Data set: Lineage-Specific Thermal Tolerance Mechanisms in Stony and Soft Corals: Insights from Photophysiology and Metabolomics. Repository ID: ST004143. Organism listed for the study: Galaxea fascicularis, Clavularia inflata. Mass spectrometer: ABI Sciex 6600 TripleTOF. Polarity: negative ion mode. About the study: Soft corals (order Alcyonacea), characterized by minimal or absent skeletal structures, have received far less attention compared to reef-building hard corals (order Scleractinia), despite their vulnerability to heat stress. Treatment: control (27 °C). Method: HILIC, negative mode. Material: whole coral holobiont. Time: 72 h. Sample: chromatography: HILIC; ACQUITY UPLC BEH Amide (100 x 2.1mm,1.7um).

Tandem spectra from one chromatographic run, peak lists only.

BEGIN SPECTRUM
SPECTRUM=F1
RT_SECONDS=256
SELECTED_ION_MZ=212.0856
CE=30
130.086:100 | 128.072:10
END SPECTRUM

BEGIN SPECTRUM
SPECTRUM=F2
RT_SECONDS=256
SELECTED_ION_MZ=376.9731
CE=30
218.998:100 | 173.017:8 | 164.072:33 | 59.016:22
END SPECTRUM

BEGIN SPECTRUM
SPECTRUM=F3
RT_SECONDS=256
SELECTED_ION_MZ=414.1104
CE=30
272.103:100 | 272.089:17 | 212.082:15 | 130.091:12 | 61.989:12
END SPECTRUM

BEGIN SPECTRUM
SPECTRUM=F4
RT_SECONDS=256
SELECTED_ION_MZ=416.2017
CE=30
372.179:54 | 187.073:54 | 130.087:100
END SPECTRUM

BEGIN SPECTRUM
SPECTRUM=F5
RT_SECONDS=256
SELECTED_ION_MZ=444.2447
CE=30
444.239:39 | 414.232:100 | 382.249:8 | 302.016:7 | 186.127:11 |
186.120:13 | 130.085:21
END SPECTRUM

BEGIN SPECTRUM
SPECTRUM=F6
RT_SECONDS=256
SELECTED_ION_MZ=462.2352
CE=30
388.202:54 | 218.109:33 | 169.088:100 | 72.995:8 | 59.013:21
END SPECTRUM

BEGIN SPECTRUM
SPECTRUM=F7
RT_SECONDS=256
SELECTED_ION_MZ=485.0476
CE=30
201.023:100 | 130.087:29 | 59.015:12
END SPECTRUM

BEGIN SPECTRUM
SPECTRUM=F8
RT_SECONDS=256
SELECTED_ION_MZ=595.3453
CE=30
595.340:100 | 412.264:37
END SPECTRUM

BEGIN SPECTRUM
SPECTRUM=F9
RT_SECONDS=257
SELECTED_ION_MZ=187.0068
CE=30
59.018:100 | 59.014:33
END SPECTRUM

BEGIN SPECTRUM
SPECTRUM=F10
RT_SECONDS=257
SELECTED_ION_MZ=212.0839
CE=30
130.088:100 | 125.022:17 | 61.986:16 | 59.014:52
END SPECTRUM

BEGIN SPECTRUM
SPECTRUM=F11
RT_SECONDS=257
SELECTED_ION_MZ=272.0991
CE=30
212.075:6 | 210.056:13 | 130.086:100
END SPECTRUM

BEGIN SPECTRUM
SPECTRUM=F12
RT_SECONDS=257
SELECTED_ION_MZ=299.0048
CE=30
223.026:9 | 217.003:81 | 173.017:23 | 173.007:11 | 160.976:4 |
156.984:18 | 59.015:100
END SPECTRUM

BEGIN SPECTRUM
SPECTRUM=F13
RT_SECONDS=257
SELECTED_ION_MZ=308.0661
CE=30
230.035:57 | 176.974:100
END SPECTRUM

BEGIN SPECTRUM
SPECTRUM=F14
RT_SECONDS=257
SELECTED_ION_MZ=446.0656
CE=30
288.076:100 | 266.143:21
END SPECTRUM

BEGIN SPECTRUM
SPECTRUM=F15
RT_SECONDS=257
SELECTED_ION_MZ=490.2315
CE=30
446.215:100 | 446.192:17
END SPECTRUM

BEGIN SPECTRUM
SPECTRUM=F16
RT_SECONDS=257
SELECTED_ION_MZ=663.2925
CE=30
663.290:100 | 435.249:15 | 171.004:9 | 152.994:17 | 151.013:3
END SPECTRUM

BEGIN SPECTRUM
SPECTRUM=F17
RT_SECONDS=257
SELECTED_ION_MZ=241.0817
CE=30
158.958:100 | 114.971:70 | 61.989:15 | 59.014:65
END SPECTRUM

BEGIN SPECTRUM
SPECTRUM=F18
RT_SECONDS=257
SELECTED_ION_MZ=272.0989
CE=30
212.086:4 | 212.066:6 | 210.062:10 | 130.089:100 | 61.991:9 |
59.015:4 | 59.012:2
END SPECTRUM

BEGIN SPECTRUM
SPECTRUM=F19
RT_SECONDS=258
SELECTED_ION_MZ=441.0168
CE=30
359.020:26 | 358.923:13 | 217.015:25 | 217.000:100 | 201.032:7 |
201.020:8 | 173.009:3 | 59.017:8
END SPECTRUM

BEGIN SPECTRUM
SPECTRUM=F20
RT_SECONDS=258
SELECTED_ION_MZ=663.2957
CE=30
663.293:100 | 435.247:29 | 378.998:2 | 245.045:8 | 171.002:9 |
152.988:9
END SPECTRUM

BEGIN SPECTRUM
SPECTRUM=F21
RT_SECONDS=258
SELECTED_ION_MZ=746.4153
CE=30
405.288:24 | 280.178:100 | 124.000:40
END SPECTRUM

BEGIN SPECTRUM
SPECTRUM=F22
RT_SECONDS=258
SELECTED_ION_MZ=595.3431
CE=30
595.348:100 | 551.307:3 | 412.253:4 | 296.161:7 | 130.091:2
END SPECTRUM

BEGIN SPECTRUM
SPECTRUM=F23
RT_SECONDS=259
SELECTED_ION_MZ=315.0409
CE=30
255.232:93 | 217.005:86 | 214.968:51 | 173.013:100 | 80.963:100 |
59.014:40
END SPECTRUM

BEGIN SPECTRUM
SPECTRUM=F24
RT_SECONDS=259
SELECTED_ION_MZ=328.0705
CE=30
284.151:49 | 228.054:9 | 226.030:56 | 183.149:23 | 174.996:46 |
134.044:100 | 130.090:49 | 61.988:5
END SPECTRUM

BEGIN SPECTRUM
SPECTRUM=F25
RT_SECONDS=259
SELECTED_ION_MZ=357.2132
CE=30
242.181:100 | 143.114:85 | 116.069:14 | 75.005:33
END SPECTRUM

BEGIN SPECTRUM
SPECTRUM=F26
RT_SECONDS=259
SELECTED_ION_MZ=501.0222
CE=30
359.161:8 | 359.017:39 | 288.078:19 | 272.098:9 | 217.004:100 |
216.981:6 | 201.023:22 | 59.015:5
END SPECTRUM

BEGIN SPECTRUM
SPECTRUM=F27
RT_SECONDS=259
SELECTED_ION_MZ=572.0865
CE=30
485.270:32 | 468.173:5 | 430.089:100 | 359.142:14 | 288.079:4
END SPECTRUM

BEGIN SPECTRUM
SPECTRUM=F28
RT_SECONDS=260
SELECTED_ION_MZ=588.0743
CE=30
570.028:16 | 552.027:32 | 446.074:100 | 288.068:43
END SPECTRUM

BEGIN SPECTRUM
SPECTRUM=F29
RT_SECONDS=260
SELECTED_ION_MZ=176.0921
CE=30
59.014:100
END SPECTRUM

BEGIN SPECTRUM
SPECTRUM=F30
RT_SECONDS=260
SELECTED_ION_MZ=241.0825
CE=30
214.076:100 | 59.014:47
END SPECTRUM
